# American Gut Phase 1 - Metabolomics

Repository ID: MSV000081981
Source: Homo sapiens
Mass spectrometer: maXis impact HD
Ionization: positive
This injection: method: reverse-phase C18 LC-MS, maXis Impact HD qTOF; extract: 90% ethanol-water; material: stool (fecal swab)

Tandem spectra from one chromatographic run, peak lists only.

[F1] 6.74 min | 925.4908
{"mzs": [183.1196,205.1588,215.1782,505.3284,555.8908,563.3669,565.3467,604.3474,623.3947,625.3710,626.3818,685.3948,743.4159,745.4057,746.4163,803.4736,805.4348,806.4722,863.4867,864.4821,865.4586,866.4542,867.5632,884.2842,921.5040,922.0386,922.4952,923.4940],
 "intensities": [21.6,14.7,13.1,18.8,14.1,16.3,51.9,14.1,18.1,50.6,22.8,63.5,18.8,49.1,26.6,13.4,54.4,15.3,23.4,24.1,100.0,37.5,14.1,15.6,21.9,20.9,29.1,74.4]}

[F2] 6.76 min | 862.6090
{"mzs": [87.0421,89.0579,133.0861,151.1166,177.1094,247.2090,255.2309,256.2342,257.2375,266.2979,639.3503,641.8670,845.5703,846.5883,858.4563,858.5349,862.6103],
 "intensities": [3.2,9.8,12.8,2.1,10.9,2.4,100.0,13.5,2.1,2.1,2.4,2.0,2.9,2.3,2.0,2.1,29.2]}

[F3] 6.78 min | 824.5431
{"mzs": [89.0611,255.2279,256.2343,257.2368,595.3245,596.3412,820.5974,821.5850,824.5436],
 "intensities": [1.4,2.1,1.6,1.3,2.1,1.8,2.0,1.5,100.0]}

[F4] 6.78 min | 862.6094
{"mzs": [89.0576,117.0896,131.0708,133.0826,149.1310,175.0989,177.1208,184.1237,200.1499,255.2327,256.2372,257.2362,283.2682,292.0127,371.2313,395.2385,421.1812,710.3818,758.9385,793.4651,805.4374,807.4765,845.5905,855.4835,859.4910,859.5590,860.4847,862.6103],
 "intensities": [4.7,3.6,2.6,4.5,3.0,2.7,3.2,3.9,2.7,100.0,9.9,3.5,2.8,3.2,2.5,3.3,2.8,3.1,2.8,2.8,2.6,4.6,4.1,2.6,4.0,2.6,3.6,24.2]}

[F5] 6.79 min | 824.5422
{"mzs": [89.0597,133.0878,255.2335,256.2384,595.3273,613.3447,709.1531,745.4269,789.4423,820.5923,821.5880,822.5334,824.5436],
 "intensities": [3.1,1.8,2.7,2.3,1.5,1.2,1.4,1.4,1.4,1.8,1.7,1.3,100.0]}

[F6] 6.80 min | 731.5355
{"mzs": [89.0579,133.0862,177.1122,255.2321,256.2348,507.2726,671.4030,713.5107,714.5121,731.5372],
 "intensities": [8.4,6.1,4.1,100.0,19.3,3.5,2.6,10.4,2.6,26.4]}

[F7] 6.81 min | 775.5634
{"mzs": [89.0583,133.0864,255.2320,256.2366,551.2949,757.5352,775.5651],
 "intensities": [4.7,9.2,100.0,13.9,2.6,4.7,16.6]}

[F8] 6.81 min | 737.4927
{"mzs": [735.4874,737.4946],
 "intensities": [100.0,10.6]}

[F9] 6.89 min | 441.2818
{"mzs": [83.0819,85.0271,87.0391,163.1387,187.0684,192.9134,211.1485,217.0345,250.0456,255.2208,261.2639,303.2596,311.2932,319.1957,321.2027,323.1839,384.2778,439.2070,439.2773,441.2834],
 "intensities": [2.4,1.2,3.2,1.8,1.2,1.4,0.9,1.2,1.6,2.1,1.0,1.8,1.3,1.1,1.8,1.3,1.1,1.7,1.8,100.0]}

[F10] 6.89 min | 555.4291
{"mzs": [89.0577,133.0851,255.2325,256.2348,331.1754,537.3977,538.4050,553.3358,555.4275],
 "intensities": [5.0,3.5,100.0,14.4,2.4,12.2,5.4,5.9,6.2]}

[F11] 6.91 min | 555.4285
{"mzs": [89.0579,133.0851,168.1142,177.1135,255.2316,256.2354,494.3146,537.4014,538.4119,553.3317,555.4266],
 "intensities": [3.0,5.8,2.1,2.3,100.0,18.0,2.1,13.2,5.0,14.2,8.9]}

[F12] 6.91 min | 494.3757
{"mzs": [89.0569,255.2320,256.2366,257.2361,375.2522,435.2790,491.3327,492.3369],
 "intensities": [4.1,100.0,17.9,2.7,3.3,4.9,9.3,5.3]}

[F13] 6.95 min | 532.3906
{"mzs": [89.0598,99.0791,101.0958,108.0863,115.0788,117.0899,118.0945,146.1145,147.1138,157.1261,175.1061,175.1344,194.1219,196.1396,204.1448,213.1358,233.1788,280.3150,291.2145,309.2236,340.1817,343.1990,346.2780,349.2780,371.2060,395.2810,529.3368,530.3253],
 "intensities": [5.7,4.6,7.3,6.1,12.5,100.0,8.4,17.8,5.5,8.6,7.9,57.4,5.0,5.1,7.5,5.7,19.4,7.9,4.8,5.5,6.2,4.8,5.9,8.8,6.6,5.1,19.3,6.6]}

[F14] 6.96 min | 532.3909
{"mzs": [99.0780,101.1015,115.0731,117.0902,118.0906,127.0735,137.1037,146.1098,155.0993,166.1257,175.1346,176.1363,177.1315,195.1216,199.1002,204.1564,233.1735,234.1739,258.1097,276.2737,291.2199,309.2369,382.2544,413.3007,430.7645,475.3056,481.0909,529.3287],
 "intensities": [4.8,6.3,5.9,100.0,11.5,4.1,4.9,14.0,3.8,8.2,39.1,4.4,4.1,4.0,3.7,11.4,24.8,4.9,5.6,3.6,7.7,4.0,5.5,4.4,4.3,7.3,4.1,7.3]}

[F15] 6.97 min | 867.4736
{"mzs": [129.0664,133.0966,155.0914,163.1513,255.2166,283.2632,507.3529,508.3413,567.3719,568.3696,625.3736,625.4123,627.3960,628.3855,686.4280,687.4032,688.4056,689.4312,745.4368,746.4495,747.4327,748.4262,807.4562,808.4481,863.4835,864.5616,865.4929,867.4690],
 "intensities": [5.3,6.0,4.4,8.3,4.7,6.7,6.1,5.9,12.1,6.1,7.0,6.1,7.4,5.7,4.4,8.2,6.5,5.7,6.2,4.3,18.3,5.0,15.5,11.9,11.3,5.5,21.9,100.0]}

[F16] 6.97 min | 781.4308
{"mzs": [117.0904,133.0974,135.1149,145.1020,188.0986,189.1605,231.2099,481.3340,525.4089,541.3517,542.3618,601.3799,602.3784,661.3942,668.8738,717.4175,718.4121,721.4146,722.4362,723.4210,777.4320,777.4973,778.0012,778.5035,779.3361,779.4546,779.5035,781.4398],
 "intensities": [8.1,6.2,9.1,7.4,5.7,8.3,6.5,7.7,5.5,13.3,9.0,9.9,9.1,6.5,5.5,8.2,6.3,36.0,9.6,9.0,7.9,72.6,6.6,68.4,5.4,25.9,31.7,100.0]}

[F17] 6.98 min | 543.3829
{"mzs": [81.0320,83.0830,117.0902,118.0934,139.0720,139.1099,157.1025,161.1262,163.1419,175.1332,176.1376,186.1226,187.1254,215.1473,215.1749,233.1736,252.1701,255.1585,287.2780,291.2202,292.2269,308.2289,313.2072,407.3120,447.2828,487.3286,515.3227,525.4929],
 "intensities": [14.3,17.8,100.0,13.4,10.2,11.1,16.9,11.5,10.2,34.4,13.7,36.0,11.5,23.3,11.5,29.0,10.2,12.4,9.9,12.7,9.9,9.6,17.2,9.9,15.9,9.6,11.1,9.6]}

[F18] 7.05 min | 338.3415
{"mzs": [81.0700,93.0681,97.0994,98.1019,111.1149,121.0912,135.1164,160.0476,191.1725,200.8495,226.2202,263.2389,278.2954,296.3109,303.2931,321.2843,321.3186,322.2465,338.3383],
 "intensities": [6.5,3.6,6.7,6.5,9.8,3.6,5.6,4.0,4.0,5.8,4.5,5.6,4.5,4.7,4.7,8.2,13.4,5.1,100.0]}

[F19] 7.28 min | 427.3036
{"mzs": [81.0723,85.0996,160.0961,167.0882,171.1150,199.1211,273.2398,303.2661,313.2890,319.2982,357.3142,359.8590,365.8910,392.3719,395.2829,409.1641,425.3085,427.2984],
 "intensities": [11.2,4.8,5.6,5.1,8.8,5.6,6.1,4.8,5.1,5.6,4.5,5.9,5.9,6.9,8.5,6.7,5.6,100.0]}

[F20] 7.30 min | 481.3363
{"mzs": [83.0844,85.0617,89.0576,96.0236,113.0935,125.0361,131.0894,133.0855,134.0912,154.1293,155.0972,168.1028,175.1416,177.1116,178.1210,203.0995,213.1579,219.1186,243.1535,265.1684,279.2209,283.2626,284.2712,328.1943,361.1424,423.3415,453.3681,460.2932],
 "intensities": [8.6,9.1,35.5,6.2,6.7,11.6,6.7,41.4,9.1,12.6,23.7,8.3,7.0,19.6,8.6,8.3,7.3,6.2,11.3,6.7,7.3,100.0,35.8,7.5,8.6,10.2,8.1,7.8]}

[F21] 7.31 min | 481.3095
{"mzs": [83.0480,89.0580,95.0483,109.1024,133.0892,140.9579,155.0978,177.1098,189.1611,199.1277,219.1177,227.1992,239.2331,243.1537,265.1761,283.2634,284.2666,289.1626,298.6747,313.2781,333.1826,422.2483,437.9149,440.7987,447.1660,459.2944,479.5344,481.3077],
 "intensities": [4.0,8.6,3.5,6.4,5.0,4.7,8.3,6.7,4.4,3.1,3.3,2.9,7.1,4.4,3.4,50.9,10.8,3.1,2.9,3.9,2.8,2.8,4.5,3.6,3.0,3.5,4.2,100.0]}

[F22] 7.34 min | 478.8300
{"mzs": [81.0292,95.0844,98.9861,100.0791,111.1168,155.1019,157.1187,158.1189,171.1356,177.1055,179.1780,198.1531,210.1171,221.1417,229.2237,239.2335,246.1258,283.2625,284.2679,295.1848,296.2243,301.2822,307.7173,350.1513,351.1866,364.2070,476.2904,477.3054],
 "intensities": [17.8,16.7,40.3,12.6,13.1,14.7,19.9,13.6,19.4,12.6,14.7,18.8,18.3,11.5,11.5,23.0,11.0,100.0,38.7,12.0,11.0,15.2,18.3,9.9,16.7,9.9,14.1,15.7]}

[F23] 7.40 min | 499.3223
{"mzs": [80.0516,83.0843,87.0270,87.0425,89.0563,95.0834,159.1165,169.1633,178.1127,188.1352,195.0936,261.2553,262.2626,316.2103,317.2847,319.1445,319.1839,321.2883,393.2108,425.2345,440.3376,441.3153,459.2671,481.2027,496.3452,496.5638,497.3371,499.3243],
 "intensities": [5.1,6.8,11.4,10.5,5.4,5.8,4.4,7.2,5.4,7.9,5.8,4.0,6.8,4.4,6.8,4.4,8.2,5.8,4.4,6.5,4.9,5.8,6.1,4.4,7.7,5.6,5.6,100.0]}

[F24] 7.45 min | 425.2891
{"mzs": [87.0428,117.0918,125.1341,137.1308,155.1753,197.0782,221.1856,241.1910,307.2405,324.3019,350.1028,363.2794,367.6614,407.2889,423.2332,423.4167,425.2828],
 "intensities": [5.5,4.2,5.0,3.8,4.8,8.2,3.6,4.0,4.8,4.8,5.7,3.8,3.4,6.5,5.9,7.8,100.0]}

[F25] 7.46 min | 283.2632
{"mzs": [109.1026,130.0625,142.0851,165.1498,168.1020,171.0849,200.8694,213.1872,223.2430,224.1976,226.8964,242.2449,242.2823,259.8896,265.2519,267.2225,283.2592],
 "intensities": [7.7,6.5,6.8,7.5,6.8,6.5,4.6,5.6,13.8,4.4,5.6,3.9,4.8,5.8,4.1,6.3,100.0]}

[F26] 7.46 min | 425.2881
{"mzs": [109.1000,117.0844,134.0684,143.0193,147.0806,171.1358,193.1511,195.1212,207.2125,268.1089,295.1233,334.0557,335.1844,366.0926,378.3213,386.7453,425.2897],
 "intensities": [2.7,2.0,2.6,2.7,2.8,2.3,2.2,2.5,1.8,2.9,2.5,1.8,1.7,3.2,2.3,1.6,100.0]}

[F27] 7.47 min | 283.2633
{"mzs": [83.0824,85.0314,89.0585,95.0862,116.1088,125.0818,152.1491,180.1445,230.2023,231.9148,242.0913,242.2506,242.2878,242.8633,243.2474,244.8594,247.2479,256.2637,283.2655],
 "intensities": [3.6,3.0,4.9,5.3,5.9,4.2,5.2,3.8,2.7,4.7,3.3,10.6,3.9,4.1,2.7,4.9,6.7,3.0,100.0]}

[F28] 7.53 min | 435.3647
{"mzs": [93.0657,98.9827,113.1334,116.9934,133.0877,169.1086,221.1411,224.2088,227.1985,240.2654,265.1564,267.1705,278.2782,283.2624,284.2670,285.2690,300.7996,327.1418,355.2638,410.2873,411.1709,433.2722],
 "intensities": [6.3,100.0,5.0,12.7,3.8,4.8,3.8,8.5,3.1,5.6,4.2,11.2,5.8,52.1,26.0,3.3,4.6,5.2,3.5,3.8,4.2,3.7]}

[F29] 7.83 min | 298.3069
{"mzs": [83.0816,238.2462,256.2638,257.2708,279.2079,296.2530,296.3048,298.3083],
 "intensities": [4.4,4.4,100.0,13.6,7.7,5.9,6.4,29.4]}

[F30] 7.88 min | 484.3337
{"mzs": [89.0581,101.0911,109.0978,115.1137,117.0923,133.0845,144.0829,146.0814,155.0710,175.1360,185.1314,232.1404,232.1897,234.0303,246.2296,267.2690,273.1673,311.2941,312.2935,313.2615,333.2010,349.2740,367.8809,429.2815,469.3136,481.3557,482.3469,482.3953],
 "intensities": [20.5,9.6,6.8,16.9,21.5,15.4,8.8,8.8,6.6,10.9,17.7,8.1,7.8,6.6,6.6,12.4,6.8,100.0,21.7,6.6,7.3,6.8,9.3,15.9,9.1,10.4,19.9,7.3]}

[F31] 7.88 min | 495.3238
{"mzs": [87.0463,89.0573,98.9802,133.0843,175.0918,178.1154,193.1897,227.1969,232.1311,267.2676,283.1780,311.2363,311.2968,312.2983,375.1828,407.3517,449.3389,458.4630,492.4016,493.3488,495.3259],
 "intensities": [7.4,19.0,13.8,24.4,8.4,6.8,12.5,13.5,7.4,7.4,8.7,7.4,84.6,16.4,6.1,5.8,10.9,5.8,5.8,11.6,100.0]}

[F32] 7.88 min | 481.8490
{"mzs": [86.1020,87.0413,95.0765,117.0888,123.1143,135.1166,173.1550,175.1363,204.1538,237.1268,239.1494,241.8887,254.1335,257.3109,265.1575,283.1824,308.8871,311.2159,311.2590,311.2962,312.2962,351.2009,367.2668,445.3233,463.3995,479.2675,479.5402,480.2808],
 "intensities": [14.9,23.1,14.5,7.5,11.4,9.8,12.2,8.6,14.1,10.2,7.5,7.5,11.8,9.4,9.0,12.9,8.6,12.9,11.0,100.0,18.8,11.0,9.4,15.3,31.4,10.2,7.8,7.5]}

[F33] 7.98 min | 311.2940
{"mzs": [85.0965,91.0512,95.0869,127.8976,152.9757,269.3080,270.2810,270.7898,293.1895,311.2980],
 "intensities": [4.7,3.3,2.6,3.7,4.0,3.7,5.7,3.4,4.0,100.0]}

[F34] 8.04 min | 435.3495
{"mzs": [83.0897,98.9825,116.9952,127.1545,133.1016,178.1610,196.9992,199.9908,211.1676,213.0020,239.1467,267.1689,281.1045,433.1939],
 "intensities": [5.3,100.0,5.3,5.9,4.2,3.8,4.6,3.6,7.2,4.0,5.1,17.5,3.8,4.8]}

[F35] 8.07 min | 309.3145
{"mzs": [85.0988,137.0986,142.8613,153.1637,165.1573,200.8584,202.8753,214.2134,218.8711,252.8669,255.8663,258.8724,272.8666,273.8831,277.8687,283.1731,291.2961],
 "intensities": [62.5,45.0,45.0,67.5,72.5,65.0,62.5,80.0,100.0,85.0,40.0,75.0,82.5,45.0,40.0,62.5,45.0]}

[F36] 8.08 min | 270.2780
{"mzs": [226.2509,270.2801],
 "intensities": [21.9,100.0]}

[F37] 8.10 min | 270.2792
{"mzs": [83.0699,83.0816,84.0788,85.0885,95.0838,109.0996,252.2463,252.2753,254.2177,270.2764],
 "intensities": [4.0,4.8,2.2,3.3,6.8,3.6,2.6,7.3,3.2,100.0]}

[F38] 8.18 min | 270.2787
{"mzs": [82.0643,84.0835,96.0845,111.1171,127.1071,160.0020,213.1291,243.0671,251.1289,251.1626,252.2672,257.1297,268.2653,270.2808],
 "intensities": [5.5,6.8,7.5,6.4,7.1,11.2,4.6,7.7,6.6,7.1,4.8,6.4,4.1,100.0]}

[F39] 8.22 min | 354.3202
{"mzs": [77.0048,79.0199,92.9236,95.0054,99.0632,101.0381,113.0839,117.0722,129.0761,131.0871,149.0938,159.1147,167.1867,245.0262,272.8735,289.8026,295.2911,296.2963,311.9420,312.3264,313.2447,313.2898,331.3037,332.3007,341.2081,349.2790,352.3617,354.3204],
 "intensities": [6.5,8.0,10.4,9.8,8.0,7.4,10.7,9.5,7.4,21.1,7.7,6.8,7.1,6.2,8.6,5.9,5.6,6.8,7.1,7.4,7.4,24.9,100.0,32.3,9.8,8.3,6.5,77.1]}

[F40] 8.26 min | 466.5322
{"mzs": [111.0709,147.1133,150.0478,167.9177,200.2022,202.0771,224.0652,227.2519,260.3094,282.2713,298.0780,299.0695,313.2654,349.1830,381.3207,405.2832,449.2466,449.4138,450.8313,462.9583,464.2927,464.3731,466.5268],
 "intensities": [12.6,6.5,16.0,14.3,6.8,7.5,8.2,12.6,7.8,10.2,8.5,8.8,8.8,7.1,6.5,7.1,5.4,7.1,7.5,6.1,7.1,5.4,100.0]}

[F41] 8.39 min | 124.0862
{"mzs": [115.9649,124.0858],
 "intensities": [4.7,100.0]}

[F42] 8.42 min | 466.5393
{"mzs": [100.0849,115.0809,117.0905,139.1165,145.0775,177.1096,207.0385,213.1632,223.0683,226.0586,227.1819,227.2008,241.1475,251.1782,251.2320,253.1723,264.0075,300.0732,302.1993,357.0692,381.3278,409.1899,422.3422,449.0066,453.2960],
 "intensities": [75.7,86.5,83.8,70.3,62.2,48.7,43.2,62.2,54.1,78.4,46.0,78.4,100.0,97.3,83.8,94.6,70.3,56.8,89.2,48.7,48.7,73.0,48.7,43.2,56.8]}

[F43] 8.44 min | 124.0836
{"mzs": [80.0527,83.0883,124.0867],
 "intensities": [6.7,6.7,100.0]}

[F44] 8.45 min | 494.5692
{"mzs": [85.1001,98.9834,111.1192,134.0890,149.1207,177.0953,215.1624,253.9895,284.2022,389.3318,425.9844,459.3801,491.4310,492.4318,492.5144,494.5678],
 "intensities": [6.6,10.7,4.1,3.9,4.7,3.0,3.6,4.7,3.0,3.0,2.4,3.5,7.2,3.3,2.9,100.0]}

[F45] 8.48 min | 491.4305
{"mzs": [89.0566,98.9821,99.0746,99.1131,109.0984,113.1308,117.8773,133.0872,153.1643,155.1740,173.0986,177.1156,210.0064,233.1824,239.1474,277.2948,284.1900,311.2436,311.2969,314.0486,319.1883,341.1898,381.3108,432.8737,447.4039,475.4530,488.3675,491.4336],
 "intensities": [54.2,9.7,8.5,10.9,8.1,6.6,10.9,62.8,8.5,10.9,7.4,8.5,10.9,8.5,19.4,7.8,7.4,12.0,15.9,9.3,12.4,7.4,9.3,10.9,7.8,8.9,11.6,100.0]}

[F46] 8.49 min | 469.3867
{"mzs": [94.9475,133.0812,142.0712,172.1129,203.1305,230.0985,285.8099,301.2378,341.2418,409.7964,427.2681,457.7659,461.0502,466.3257,466.3776,466.4624,466.5313,467.2635,467.3271,467.4247,467.5376,469.3924],
 "intensities": [3.4,6.8,3.8,3.4,4.1,3.4,4.9,3.4,3.4,3.6,5.3,6.6,3.6,4.9,4.1,5.8,75.8,3.6,13.9,3.0,56.6,100.0]}

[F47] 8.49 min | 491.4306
{"mzs": [79.0192,87.0455,89.0614,133.0840,151.0945,165.1160,168.1012,177.1077,183.9994,199.1662,239.1484,240.1742,269.2066,270.3158,421.1655,447.3920,489.3485,491.4371],
 "intensities": [47.4,56.2,35.1,40.4,100.0,66.7,36.8,38.6,42.1,29.8,73.7,28.1,45.6,66.7,50.9,33.3,54.4,80.7]}

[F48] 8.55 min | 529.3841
{"mzs": [81.0317,99.0848,101.0594,102.0972,108.0854,115.0738,117.0904,119.0821,125.1209,137.1061,146.0832,146.1123,159.1283,168.9427,175.1349,203.1763,204.1552,233.1778,241.1006,291.2131,309.2386,365.3456,367.2653,375.2189,484.3440,523.3868,526.3678,527.3918],
 "intensities": [9.2,6.8,7.7,11.5,7.0,21.1,100.0,5.4,7.7,19.3,7.3,22.5,6.8,4.7,82.2,6.6,13.1,57.0,6.3,8.0,5.4,4.7,7.5,5.6,6.3,6.1,5.6,10.1]}

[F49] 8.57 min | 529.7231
{"mzs": [87.0418,99.0812,100.0828,102.0992,108.0885,115.0724,117.0895,118.0911,137.1058,146.1116,175.1342,176.1387,195.1498,202.1373,227.1728,233.1750,233.2197,234.1791,249.1495,268.8283,289.0946,297.0571,309.2298,349.2593,365.2580,497.3552,527.3218,527.4449],
 "intensities": [11.0,19.2,6.3,5.6,6.3,29.0,100.0,7.5,5.6,23.2,54.1,26.5,6.3,7.7,5.6,49.4,5.9,8.7,6.3,7.3,7.0,7.5,7.0,14.3,6.8,10.8,8.4,10.1]}

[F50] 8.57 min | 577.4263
{"mzs": [81.0283,86.0572,102.0754,108.0831,115.0729,117.0523,117.0880,118.0931,131.0987,144.1022,145.1062,147.1073,175.1314,176.1399,186.1030,186.1323,186.7949,218.1621,233.1750,244.1478,248.0777,291.2164,323.0960,335.2360,559.4893,575.4087,575.4777,577.4227],
 "intensities": [10.5,56.9,14.8,9.2,11.4,43.1,100.0,17.5,24.0,26.8,15.1,9.2,38.2,18.5,9.8,15.7,9.5,8.9,29.8,12.3,10.2,19.1,9.2,13.8,16.3,18.8,15.4,8.9]}

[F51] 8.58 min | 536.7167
{"mzs": [81.0299,83.0830,89.0548,99.0802,108.0843,117.0895,118.0941,124.0582,124.0893,130.0876,137.1093,138.0894,146.1123,175.1326,185.0928,186.1252,214.1647,215.1485,233.1724,259.1117,273.1882,281.2476,281.2921,282.2790,283.2786,298.2780,299.3057,448.3181],
 "intensities": [34.7,10.4,9.5,10.1,11.7,100.0,23.7,10.4,9.1,9.1,12.9,9.1,10.1,84.9,8.8,45.1,10.4,49.9,24.6,10.7,10.4,9.5,16.1,60.3,12.3,11.7,10.4,10.1]}
